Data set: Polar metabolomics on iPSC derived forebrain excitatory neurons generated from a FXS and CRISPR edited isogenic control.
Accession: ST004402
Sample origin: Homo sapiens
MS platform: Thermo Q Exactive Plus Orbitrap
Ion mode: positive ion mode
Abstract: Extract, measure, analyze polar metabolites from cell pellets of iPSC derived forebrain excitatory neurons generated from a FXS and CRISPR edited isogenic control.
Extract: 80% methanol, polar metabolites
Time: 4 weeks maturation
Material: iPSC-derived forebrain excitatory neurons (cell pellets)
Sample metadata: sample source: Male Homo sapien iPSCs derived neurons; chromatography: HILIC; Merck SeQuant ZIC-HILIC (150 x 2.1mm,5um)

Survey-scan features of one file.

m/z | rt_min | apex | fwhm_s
470.143 | 4.97 | 1.1e5 | 9
215.094 | 4.97 | 9.3e4 | 14
608.199 | 4.97 | 7.9e4 | 14
211.144 | 4.97 | 5.6e4 | 9
703.574 | 4.97 | 5.0e4 | 7
397.111 | 5.00 | 2.0e5 | 22
93.070 | 5.00 | 1.8e5 | 16
192.102 | 5.00 | 1.3e5 | 27
261.121 | 5.00 | 1.1e5 | 32
333.148 | 5.00 | 1.0e5 | 12
409.066 | 5.00 | 9.7e4 | 10
206.117 | 5.00 | 8.7e4 | 96
105.074 | 5.00 | 7.0e4 | 55
345.087 | 5.00 | 6.6e4 | 16
188.129 | 5.00 | 6.3e4 | 9
162.091 | 5.00 | 6.3e4 | 19
146.096 | 5.00 | 4.0e4 | 14
105.070 | 5.02 | 2.4e5 | 17
120.093 | 5.02 | 1.6e5 | 6
168.113 | 5.02 | 1.1e5 | 33
230.046 | 5.02 | 8.6e4 | 14
204.102 | 5.02 | 8.2e4 | 10
75.056 | 5.02 | 6.4e4 | 106
132.056 | 5.02 | 6.1e4 | 153
167.154 | 5.02 | 5.8e4 | 30
105.104 | 5.02 | 5.3e4 | 13
135.092 | 5.02 | 5.0e4 | 46
810.599 | 5.02 | 4.1e4 | 17
89.079 | 5.04 | 2.4e5 | 55
137.082 | 5.04 | 2.3e5 | 12
735.572 | 5.04 | 1.8e5 | 17
136.076 | 5.04 | 1.8e5 | 26
214.099 | 5.04 | 1.7e5 | 26
418.112 | 5.04 | 1.6e5 | 17
121.065 | 5.04 | 1.6e5 | 16
120.038 | 5.04 | 1.1e5 | 19
120.090 | 5.04 | 1.0e5 | 26
166.017 | 5.04 | 9.9e4 | 16
178.086 | 5.04 | 9.8e4 | 39
158.081 | 5.04 | 9.7e4 | 71
